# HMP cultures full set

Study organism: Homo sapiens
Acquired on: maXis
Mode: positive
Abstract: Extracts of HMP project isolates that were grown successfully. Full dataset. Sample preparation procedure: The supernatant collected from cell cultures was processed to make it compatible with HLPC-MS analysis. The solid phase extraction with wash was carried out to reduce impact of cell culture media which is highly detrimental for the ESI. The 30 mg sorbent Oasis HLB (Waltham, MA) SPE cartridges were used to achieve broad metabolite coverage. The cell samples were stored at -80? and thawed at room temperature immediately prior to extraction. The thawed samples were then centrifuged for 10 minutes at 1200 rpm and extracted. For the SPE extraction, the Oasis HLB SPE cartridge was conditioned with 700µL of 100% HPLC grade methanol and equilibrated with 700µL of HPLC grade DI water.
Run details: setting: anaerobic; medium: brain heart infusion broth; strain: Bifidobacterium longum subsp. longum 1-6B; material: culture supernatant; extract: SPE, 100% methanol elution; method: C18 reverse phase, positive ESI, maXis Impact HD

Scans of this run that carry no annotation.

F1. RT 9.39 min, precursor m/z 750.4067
small [0-10%]: 147.1173	271.0737	299.0217	331.1425	333.0722	471.1558	473.1436	507.1908	694.3470	695.3469	696.3498	713.3940. large [10-100%]: 219.0920	693.3517	709.3807	710.3875	711.3821	712.3819.

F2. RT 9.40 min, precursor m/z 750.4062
small [0-10%]: 219.0916	471.1503	694.3491	695.3530	712.3751. large [10-100%]: 693.3488	709.3809	710.3835	711.3770.

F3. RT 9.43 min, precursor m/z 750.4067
small [0-10%]: 219.0923	299.0217	331.1469	471.1493	653.3059	694.3522	750.4102. large [10-100%]: 693.3548	709.3791	710.3837	711.3793	712.3799.

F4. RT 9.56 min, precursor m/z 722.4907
small [0-10%]: 251.0400	328.0839	383.1394	384.1393	551.3282	608.3937. large [10-100%]: 327.0753	439.2016	495.2651	496.2664	607.3945	663.4530	664.4522	685.4347	686.4382.

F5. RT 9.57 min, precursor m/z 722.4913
small [0-10%]: 251.0469	440.2043	551.3256	608.3886. large [10-100%]: 327.0772	383.1366	439.2031	495.2646	496.2670	607.3875	663.4531	664.4570	685.4348	686.4399.

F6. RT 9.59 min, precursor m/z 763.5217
small [0-10%]: 81.0285	281.2906	291.2244	305.1466	310.3031	327.3410	421.9983	526.1683	551.3438	587.5511	663.4626	664.4629	668.6154	685.4341	685.5986	698.5715	708.4631	709.3759	734.0799	760.5071	760.5656. large [10-100%]: 98.0683	101.0685	282.2745	686.4371.

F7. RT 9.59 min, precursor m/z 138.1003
large [10-100%]: 95.0604	138.0997.

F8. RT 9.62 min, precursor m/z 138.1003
large [10-100%]: 121.0758	138.1036.

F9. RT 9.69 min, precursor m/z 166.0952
large [10-100%]: 83.0582	85.0359	120.0877	124.0664	124.0857	125.0944	148.0891	149.0808	164.0946	166.0949.

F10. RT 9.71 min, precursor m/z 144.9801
small [0-10%]: 90.9747	116.9526. large [10-100%]: 121.9633	123.9622	131.9588	144.9783.

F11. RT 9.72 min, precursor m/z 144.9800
small [0-10%]: 130.9469. large [10-100%]: 121.9623	123.9614	131.9609	144.9823.

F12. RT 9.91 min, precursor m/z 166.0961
small [0-10%]: 80.9439	97.0796	109.0725	119.9577	126.0893	134.0580	139.1358. large [10-100%]: 82.0641	83.0595	84.0391	84.0812	120.0743	123.0790	124.0871	125.0805	147.0837	148.0830	166.0995.

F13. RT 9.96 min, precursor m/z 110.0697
small [0-10%]: 83.9918	88.0026	97.0079. large [10-100%]: 110.0688.

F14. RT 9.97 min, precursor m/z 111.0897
small [0-10%]: 86.0482	88.0078	89.0029	97.0111	98.0024	106.0126. large [10-100%]: 79.0001	111.0912.

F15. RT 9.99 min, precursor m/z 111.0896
small [0-10%]: 81.0484	83.0562	85.0155	88.0033	94.0634	97.0074	97.9965. large [10-100%]: 78.9987	111.0898.

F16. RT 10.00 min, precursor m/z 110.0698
small [0-10%]: 92.0455	93.0446	95.0724. large [10-100%]: 110.0707.

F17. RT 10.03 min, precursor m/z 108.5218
small [0-10%]: 86.0090	88.0097	97.0118	99.9518. large [10-100%]: 78.0013	87.0071	96.0129.
